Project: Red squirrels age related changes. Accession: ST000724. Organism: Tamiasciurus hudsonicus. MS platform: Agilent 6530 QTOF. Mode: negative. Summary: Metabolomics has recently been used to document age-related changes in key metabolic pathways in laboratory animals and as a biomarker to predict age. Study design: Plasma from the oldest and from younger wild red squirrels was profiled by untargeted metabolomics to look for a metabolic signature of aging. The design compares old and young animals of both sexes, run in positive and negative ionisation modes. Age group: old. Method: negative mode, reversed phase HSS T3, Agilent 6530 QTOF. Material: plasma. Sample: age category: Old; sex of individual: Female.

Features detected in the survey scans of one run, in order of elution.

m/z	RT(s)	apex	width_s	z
146.043	52	5.9e3	8	-
333.092	52	4.7e3	4	-
307.032	52	2.3e3	4	-
314.062	52	1.6e3	4	-
207.049	52	1.5e3	8	-
226.063	52	1.4e3	4	-
173.008	53	7.9e3	5	-
160.841	53	7.3e3	15	-
115.999	53	5.6e3	5	-
305.000	53	2.2e3	4	-
221.010	53	1.3e3	3	-
303.931	53	1.3e3	3	-
116.031	53	3.3e3	8	-
218.024	55	6.6e3	3	-
148.940	55	6.1e3	3	-
372.066	56	5.7e3	3	-
197.766	56	4.8e3	3	-
290.834	56	3.8e3	3	-
202.931	56	3.1e3	3	-
264.031	56	3.1e3	3	-
241.011	56	1.8e3	3	-
125.980	56	1.8e3	3	-
84.995	56	1.3e3	3	-
264.923	56	5.6e3	3	-
256.986	56	5.4e3	3	-
213.847	56	4.9e3	3	-
195.769	56	4.1e3	3	-
166.963	56	3.6e3	3	-
276.922	56	3.6e3	3	-
215.844	56	3.5e3	3	-
340.989	56	2.6e3	3	-
214.930	56	2.3e3	3	-
178.955	56	1.8e3	3	-
118.997	57	4.8e3	4	-
136.996	57	4.0e3	4	-
135.994	57	2.6e3	3	-
209.935	57	1.4e3	3	-
163.060	58	3.1e3	4	-
197.971	58	1.7e3	6	-
188.053	59	4.1e3	4	-
280.048	59	3.2e3	3	-
248.996	59	2.1e3	2	-
221.013	59	1.5e3	5	-
177.041	59	1.5e3	3	-
260.993	59	1.3e3	5	-
333.094	59	7.4e3	6	1
186.045	59	7.1e3	4	-
126.998	59	7.1e3	5	-
174.041	59	3.9e3	3	-
359.059	59	2.0e3	9	-
412.032	59	1.5e3	5	-
181.015	59	1.5e3	10	-
404.099	59	1.4e3	6	-
313.052	60	6.3e3	5	-
180.064	60	5.8e3	4	-
263.037	60	3.4e3	7	-
148.043	60	3.3e3	5	-
292.082	60	2.6e3	8	-
444.997	60	2.5e3	4	-
300.960	60	1.7e3	5	-
155.014	60	1.5e3	5	-
160.057	60	3.3e3	7	-
232.976	60	1.3e3	6	-
138.020	61	1.7e3	3	-
229.082	61	1.7e3	5	-
314.967	61	1.4e3	4	-
241.052	61	1.3e3	4	-
136.991	61	6.8e3	5	-
258.999	61	3.2e3	7	-
357.104	61	3.1e3	8	-
366.997	61	1.3e3	5	-
205.035	62	5.9e3	3	-
328.959	62	3.8e3	2	-
71.014	62	3.2e3	4	-
270.974	62	3.0e3	6	-
227.017	62	1.9e3	3	-
350.938	62	1.6e3	5	-
169.018	62	1.4e3	6	-
133.050	62	5.8e3	6	-
379.090	63	2.0e3	9	-
213.889	63	6.7e3	6	-
215.886	63	4.6e3	6	-
194.928	63	3.5e3	13	-
250.957	63	1.3e3	3	-
216.909	64	7.8e3	17	-
248.992	64	2.9e3	14	-
247.044	64	2.7e3	11	-
154.919	64	4.3e3	14	-
310.971	64	2.3e3	7	-
210.975	64	1.9e3	4	-
288.984	64	1.9e3	4	-
156.916	64	1.8e3	12	-
336.861	64	1.5e3	12	-
118.942	66	3.0e3	5	-
260.875	66	1.6e3	11	-
254.981	67	4.5e3	5	-
238.892	67	2.2e3	16	-
312.940	67	2.2e3	3	-
203.019	67	3.3e3	7	-
192.991	67	2.2e3	6	-
264.072	67	1.4e3	3	-
194.981	68	1.5e3	6	-
131.036	68	1.5e3	11	-
158.081	68	5.9e3	13	-
341.026	69	1.9e3	5	-
145.035	69	1.6e3	5	-
201.801	69	1.7e3	14	-
181.011	69	1.3e3	9	-
199.804	70	7.2e3	14	-
129.033	70	2.4e3	4	-
164.947	70	5.8e3	23	-
277.861	71	2.9e3	11	-
258.952	71	2.1e3	4	-
229.030	71	1.8e3	6	-
279.858	71	2.5e3	14	-
229.033	71	1.9e3	6	-
113.021	72	2.8e3	15	-
167.002	73	4.3e3	10	-
276.967	73	1.7e3	7	-
290.875	73	4.6e3	6	-
185.994	73	3.7e3	7	-
308.097	73	1.7e3	6	-
187.992	73	1.4e3	4	-
207.050	73	1.4e3	19	-
288.877	74	4.7e3	4	-
196.022	74	3.8e3	6	-
396.115	74	3.5e3	6	1
278.978	74	3.2e3	4	-
372.104	74	2.9e3	5	-
164.012	74	2.2e3	7	-
240.046	74	1.8e3	8	-
292.874	74	1.5e3	6	-
288.119	75	2.8e3	5	-
115.004	76	6.7e3	4	-
193.018	76	1.4e3	4	-
257.819	77	3.2e3	7	-
155.014	77	1.6e3	8	-
270.975	77	5.0e3	5	-
130.051	77	3.2e3	11	-
219.012	77	1.9e3	6	-
238.894	77	1.3e3	4	-
248.994	78	3.2e3	8	-
255.822	78	2.7e3	18	-
187.005	78	2.1e3	7	-
267.218	78	1.7e3	6	-
291.036	78	1.4e3	7	-
125.022	78	2.3e3	8	-
419.105	78	1.4e3	5	-
441.086	78	1.3e3	5	1
395.094	79	1.9e3	5	-
185.007	80	2.7e3	7	-
217.034	80	1.8e3	4	-
188.056	80	1.7e3	4	-
61.989	80	1.5e3	6	-
342.052	80	2.0e3	4	-
240.022	80	1.3e3	5	-
424.136	81	8.0e3	3	1
248.054	81	7.0e3	8	-
73.030	81	5.9e3	5	-
174.976	81	4.9e3	7	-
383.121	81	4.9e3	4	1
300.016	81	4.6e3	6	1
238.025	81	4.3e3	6	-
306.055	81	4.3e3	8	1
257.029	81	2.8e3	4	-
216.042	81	2.5e3	8	-
320.074	81	2.5e3	4	-
229.031	81	2.0e3	4	-
176.975	81	1.6e3	6	-
292.079	81	1.4e3	10	-
99.008	81	1.4e3	6	-
361.092	81	5.6e3	5	1
385.100	81	4.3e3	5	1
127.039	81	3.2e3	7	-
407.082	81	3.2e3	5	1
470.129	81	2.0e3	5	1
136.991	82	5.5e3	6	-
306.980	82	2.5e3	6	-
230.994	82	1.7e3	5	-
328.961	82	1.4e3	6	-
333.094	83	3.6e3	6	-
311.050	83	1.7e3	4	-
511.143	84	3.6e3	5	1
405.900	84	1.5e3	4	-
403.905	84	1.5e3	4	-
379.084	85	2.0e3	10	-
125.023	85	1.5e3	10	-
347.109	85	2.8e3	3	1
274.085	85	2.1e3	5	-
357.097	85	2.0e3	8	-
282.077	86	2.7e3	8	-
222.989	87	6.0e3	11	-
147.029	87	4.3e3	6	-
283.100	87	2.2e3	12	1
444.983	87	1.3e3	18	-
393.102	87	5.4e3	11	-
255.821	87	3.2e3	10	-
145.056	90	2.2e3	10	-
326.035	90	1.3e3	17	-
194.927	90	2.5e3	19	-
